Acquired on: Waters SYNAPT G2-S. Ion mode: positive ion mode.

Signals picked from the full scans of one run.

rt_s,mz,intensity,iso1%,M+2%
830,201.956,9.1e2,-,-
830,219.898,8.6e2,-,-
830,258.887,5.6e2,-,-
830,113.940,5.5e2,-,-
830,295.835,5.3e2,-,-
830,160.964,4.8e2,-,-
830,172.862,4.0e2,-,-
830,339.832,4.0e2,-,-
830,240.391,4.0e2,-,-
830,228.882,2.8e2,-,-
830,291.866,2.8e2,-,-
830,174.878,2.6e2,-,-
830,489.734,2.0e2,-,-
830,408.786,1.8e2,-,-
830,145.967,1.7e2,-,-
830,440.823,1.6e2,-,-
834,142.966,2.6e3,10,-
834,201.887,1.4e3,-,-
834,307.860,1.3e3,-,-
834,124.956,1.1e3,-,-
834,135.992,1.0e3,-,-
834,218.867,8.1e2,-,-
834,217.861,7.2e2,-,-
834,189.944,4.8e2,-,-
834,219.927,4.7e2,-,-
834,193.949,4.3e2,-,-
834,145.930,4.1e2,-,-
834,226.394,4.0e2,-,-
834,185.894,3.7e2,-,-
834,196.410,3.5e2,-,-
834,409.761,2.6e2,-,-
834,210.409,2.3e2,-,-
838,411.755,1.2e3,-,-
838,367.826,1.0e3,17,-
838,114.963,5.5e2,-,-
838,193.940,5.1e2,-,-
838,124.976,4.3e2,-,-
838,160.950,3.6e2,-,-
838,100.932,3.5e2,-,-
838,187.405,3.4e2,-,-
838,216.933,3.4e2,-,-
838,226.893,3.0e2,-,-
838,233.879,2.8e2,-,-
838,394.855,2.5e2,-,-
838,261.921,2.4e2,-,-
838,171.420,2.3e2,-,-
842,234.863,8.3e2,25,-
842,348.886,6.2e2,-,-
842,177.903,5.1e2,-,-
842,263.871,3.8e2,-,-
842,171.944,2.6e2,-,-
846,410.820,2.2e2,-,-
850,385.840,6.9e2,-,-
850,412.757,4.8e2,-,-
850,310.938,4.3e2,-,-
850,179.937,3.3e2,-,-
850,207.109,2.6e2,-,-
850,129.982,2.5e2,-,-
855,173.930,8.3e2,-,-
855,192.930,5.8e2,-,-
855,329.844,4.0e2,-,-
855,199.943,3.7e2,-,-
855,217.897,3.0e2,-,-
855,359.834,2.7e2,-,-
855,207.933,2.6e2,-,-
855,177.921,2.2e2,-,-
858,210.936,6.4e2,-,-
858,194.115,4.8e2,-,-
858,464.744,1.9e2,-,-
858,305.862,1.7e2,-,-
858,265.864,1.5e2,-,-
858,292.858,1.5e2,-,-
861,157.897,2.6e2,-,-
861,269.873,1.9e2,-,-
861,113.954,1.4e2,-,-
866,237.941,4.5e2,-,-
866,464.779,1.8e2,-,-
866,116.927,1.8e2,-,-
869,260.883,1.9e2,-,-
869,240.884,1.3e2,-,-
874,331.847,1.4e2,-,-
